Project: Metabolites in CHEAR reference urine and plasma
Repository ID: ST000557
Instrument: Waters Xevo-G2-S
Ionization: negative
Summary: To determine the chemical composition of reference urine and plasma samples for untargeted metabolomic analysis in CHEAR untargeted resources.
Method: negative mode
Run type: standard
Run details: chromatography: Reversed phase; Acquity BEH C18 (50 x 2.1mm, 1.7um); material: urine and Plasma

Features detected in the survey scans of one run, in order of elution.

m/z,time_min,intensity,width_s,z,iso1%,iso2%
531.030,4.14,1.7e3,15,-,-,-
557.003,4.14,1.7e3,12,-,-,-
502.996,4.14,1.6e3,6,-,-,-
501.003,4.14,1.6e3,11,-,-,-
344.979,4.14,1.5e3,9,-,-,-
366.999,4.14,1.5e3,4,-,-,-
711.031,4.14,1.5e3,20,-,-,-
675.037,4.14,1.4e3,7,-,-,-
300.991,4.16,3.7e3,36,-,-,-
258.995,4.16,2.7e3,9,-,-,-
453.008,4.16,2.4e3,7,-,-,-
338.982,4.16,2.3e3,17,-,-,-
257.001,4.16,2.3e3,13,-,-,-
323.016,4.16,2.2e3,13,-,-,-
499.020,4.16,2.1e3,18,-,-,-
118.925,4.16,1.9e3,12,-,-,-
493.018,4.16,1.9e3,20,-,-,-
486.997,4.16,1.8e3,9,-,-,-
418.987,4.16,1.7e3,7,-,-,-
196.984,4.16,1.7e3,32,-,-,-
721.030,4.16,1.7e3,7,-,-,-
158.935,4.16,1.4e3,5,-,-,-
308.997,4.18,3.6e3,29,-,-,-
345.001,4.18,2.9e3,14,-,-,-
423.016,4.18,2.6e3,24,-,-,-
431.003,4.18,2.0e3,13,-,-,-
384.993,4.18,2.0e3,8,-,-,-
244.984,4.18,1.9e3,6,-,-,-
247.006,4.18,1.8e3,18,-,-,-
390.984,4.18,1.7e3,4,-,-,-
548.990,4.18,1.6e3,25,-,-,-
194.908,4.18,1.6e3,12,-,-,-
187.945,4.18,1.4e3,7,-,-,-
368.990,4.19,2.8e3,10,-,-,-
567.004,4.19,2.2e3,19,-,-,-
583.009,4.19,2.1e3,12,-,-,-
305.010,4.19,2.0e3,13,-,-,-
537.011,4.19,2.0e3,9,-,-,-
501.020,4.19,2.0e3,23,-,-,-
230.981,4.19,1.9e3,6,-,-,-
